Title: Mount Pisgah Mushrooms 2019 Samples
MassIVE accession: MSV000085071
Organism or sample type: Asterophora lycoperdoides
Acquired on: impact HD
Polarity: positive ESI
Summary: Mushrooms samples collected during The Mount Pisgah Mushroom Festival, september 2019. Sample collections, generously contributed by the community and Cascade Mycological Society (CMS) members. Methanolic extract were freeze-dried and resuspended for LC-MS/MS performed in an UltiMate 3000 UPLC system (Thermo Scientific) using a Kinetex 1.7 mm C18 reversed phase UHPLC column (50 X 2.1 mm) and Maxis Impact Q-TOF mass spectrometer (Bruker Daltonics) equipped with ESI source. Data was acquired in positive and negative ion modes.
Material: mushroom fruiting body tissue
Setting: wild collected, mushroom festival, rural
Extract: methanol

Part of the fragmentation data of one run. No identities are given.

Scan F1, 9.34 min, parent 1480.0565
742.5309 / 33, 741.5291 / 123, 740.5258 / 274, 601.5102 / 86, 600.5065 / 400,
599.5030 / 999

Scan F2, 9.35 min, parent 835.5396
599.5033 / 53, 577.5088 / 102, 576.5062 / 446, 575.5027 / 999, 573.4877 / 37,
313.2630 / 39, 263.2230 / 48, 239.2215 / 54, 184.0533 / 34

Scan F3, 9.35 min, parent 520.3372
520.3374 / 104, 502.3235 / 31, 337.2653 / 77, 185.0554 / 72, 184.0526 / 999,
124.9734 / 52, 104.0780 / 160, 86.0650 / 41

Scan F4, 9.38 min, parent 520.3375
520.3365 / 131, 338.2696 / 32, 337.2643 / 115, 185.0562 / 48, 184.0524 / 999,
124.9731 / 73, 104.0780 / 160, 86.0648 / 33

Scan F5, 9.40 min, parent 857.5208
857.5214 / 211, 600.5063 / 92, 599.5027 / 262, 597.4861 / 68, 577.5108 / 44,
576.5058 / 122, 575.5036 / 211, 284.0092 / 61, 283.0059 / 999, 263.2219 / 32,
184.0518 / 46

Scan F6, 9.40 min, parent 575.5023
575.4998 / 999, 473.1985 / 72, 473.1468 / 85, 337.2616 / 88, 263.2228 / 255,
245.2097 / 139, 184.0496 / 77, 161.1092 / 80, 147.0949 / 70, 135.0938 / 67,
121.0741 / 77, 119.0586 / 81, 109.0712 / 157, 107.0571 / 88, 95.0562 / 217,
85.0687 / 70, 81.0386 / 152, 79.0215 / 72

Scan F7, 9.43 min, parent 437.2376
337.1930 / 410, 335.1794 / 179, 334.9947 / 324, 316.9839 / 999, 298.9732 / 468,
280.9604 / 260, 256.9581 / 297, 241.9562 / 281, 238.9456 / 301, 228.9594 / 425,
223.9453 / 194, 210.9488 / 255, 192.9398 / 197, 190.9428 / 203, 172.9296 / 558,
154.9171 / 833, 136.9055 / 808, 95.0563 / 200

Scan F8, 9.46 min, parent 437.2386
431.1816 / 255, 337.2608 / 328, 337.1946 / 496, 335.1727 / 232, 334.9930 / 316,
319.1864 / 260, 316.9797 / 570, 298.9738 / 652, 280.9578 / 310, 256.9610 / 377,
238.9465 / 459, 228.9610 / 609, 210.9490 / 487, 190.9450 / 207, 172.9306 / 525,
154.9172 / 874, 136.9061 / 999, 95.0542 / 335

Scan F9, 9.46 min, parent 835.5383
577.5094 / 102, 576.5049 / 415, 575.5022 / 999, 313.2651 / 32, 263.2219 / 42,
239.2205 / 57, 123.0891 / 33, 95.0557 / 36

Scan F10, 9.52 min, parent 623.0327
623.0327 / 999, 558.0136 / 229, 541.0058 / 86, 540.0046 / 786, 477.9846 / 298,
475.9896 / 130, 457.9777 / 40, 455.9822 / 111, 415.9662 / 108, 413.9703 / 91,
393.9635 / 107, 351.9491 / 51, 331.9440 / 77, 289.9308 / 42, 269.9212 / 45

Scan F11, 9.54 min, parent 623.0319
623.0325 / 999, 558.0150 / 278, 541.0073 / 107, 540.0038 / 826, 477.9864 / 313,
475.9898 / 145, 457.9792 / 52, 455.9819 / 159, 415.9651 / 109, 413.9707 / 104,
393.9625 / 163, 351.9506 / 64, 331.9454 / 76, 290.9131 / 54, 289.9299 / 49

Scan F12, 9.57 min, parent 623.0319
623.0323 / 999, 558.0159 / 246, 541.0078 / 99, 540.0042 / 815, 477.9847 / 337,
475.9906 / 155, 457.9799 / 56, 455.9826 / 136, 415.9651 / 105, 413.9709 / 100,
393.9632 / 168, 353.9460 / 41, 351.9523 / 55, 331.9439 / 72, 290.9164 / 45,
289.9298 / 44

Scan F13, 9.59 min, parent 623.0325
623.0316 / 999, 558.0139 / 239, 541.0049 / 122, 540.0032 / 899, 477.9850 / 325,
475.9919 / 185, 455.9841 / 159, 415.9673 / 115, 413.9704 / 103, 393.9628 / 164,
353.9470 / 48, 351.9526 / 45, 331.9448 / 83, 289.9306 / 46

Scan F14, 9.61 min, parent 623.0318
623.0320 / 999, 558.0167 / 254, 541.0056 / 103, 540.0045 / 814, 478.9807 / 39,
477.9855 / 338, 475.9904 / 171, 455.9825 / 153, 415.9651 / 111, 413.9694 / 119,
393.9613 / 166, 351.9517 / 62, 333.9362 / 41, 331.9433 / 94, 289.9297 / 52,
287.9347 / 40, 125.9647 / 41

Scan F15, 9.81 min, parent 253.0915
221.0636 / 243, 211.0765 / 135, 207.0417 / 129, 206.0382 / 999, 191.0140 / 593,
182.0754 / 68, 178.0413 / 502, 173.1097 / 66, 163.0172 / 200, 155.9507 / 60,
151.0509 / 62, 150.0442 / 66, 148.9989 / 56, 135.0178 / 86, 133.0403 / 71,
119.0200 / 83, 107.0221 / 108, 95.0550 / 77

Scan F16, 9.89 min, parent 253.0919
221.0638 / 235, 207.0401 / 89, 206.0383 / 999, 192.0161 / 120, 191.0135 / 425,
182.9741 / 51, 178.0409 / 366, 165.0685 / 77, 164.0200 / 49, 163.0152 / 291,
162.0455 / 90, 161.1102 / 43, 161.0372 / 54, 151.0477 / 44, 147.0205 / 64,
135.0183 / 76, 131.0581 / 64, 107.0175 / 49

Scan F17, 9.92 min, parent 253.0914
221.0619 / 319, 211.0750 / 65, 207.0418 / 67, 206.0386 / 999, 191.0132 / 657,
179.0466 / 65, 178.0414 / 570, 164.0235 / 72, 163.0155 / 460, 162.0454 / 60,
147.0220 / 88, 135.0162 / 88, 133.0376 / 97, 131.0600 / 50, 121.0742 / 63,
121.0378 / 51, 107.0206 / 109, 84.9252 / 75

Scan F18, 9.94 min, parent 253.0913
221.0615 / 410, 211.0823 / 92, 207.0409 / 84, 206.0392 / 999, 191.0151 / 736,
179.0476 / 186, 178.0401 / 723, 173.1143 / 86, 167.0480 / 123, 163.0150 / 453,
162.0452 / 148, 151.0512 / 141, 150.0437 / 103, 135.0170 / 217, 107.0566 / 75,
107.0184 / 117, 105.0406 / 80, 95.0543 / 118
